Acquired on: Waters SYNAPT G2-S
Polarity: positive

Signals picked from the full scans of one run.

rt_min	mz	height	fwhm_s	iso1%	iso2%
3.89	302.857	8.2e1	9	-	-
3.89	246.110	8.0e1	18	-	-
3.91	229.141	2.4e2	51	-	-
3.91	268.923	1.8e2	10	-	-
3.91	209.927	1.6e2	17	-	-
3.91	414.269	1.2e2	69	-	-
3.91	195.912	1.2e2	25	-	-
3.91	131.086	1.1e2	20	-	-
3.91	355.069	9.1e1	15	-	-
3.93	112.967	1.4e2	42	-	-
3.93	250.963	1.3e2	45	-	-
3.93	174.933	1.2e2	47	-	-
3.93	168.975	1.2e2	12	-	-
3.93	188.935	1.0e2	9	-	-
3.93	193.906	1.0e2	19	-	-
3.93	248.954	1.0e2	21	-	-
3.93	218.940	9.6e1	8	-	-
3.93	181.011	8.4e1	8	-	-
3.93	102.948	8.1e1	8	-	-
3.94	192.940	2.1e2	31	-	-
3.94	195.119	1.8e2	15	-	-
3.94	119.086	1.5e2	16	-	-
3.94	270.886	1.0e2	9	-	-
3.94	136.921	9.7e1	13	-	-
3.94	213.935	9.6e1	13	-	-
3.94	232.912	8.8e1	10	-	-
3.94	157.961	8.3e1	9	-	-
3.96	276.908	2.1e2	38	-	-
3.96	172.977	1.0e2	15	-	-
3.98	212.948	1.7e2	9	-	-
3.98	226.924	1.2e2	11	-	-
3.98	122.971	1.2e2	11	-	-
3.98	256.900	1.2e2	13	-	-
3.98	208.882	9.4e1	13	-	-
3.98	218.935	9.0e1	5	-	-
4.01	182.962	2.4e2	9	-	-
4.01	141.935	1.4e2	20	-	-
4.01	230.956	1.4e2	21	-	-
4.01	179.128	1.3e2	12	-	-
4.01	256.889	1.1e2	37	-	-
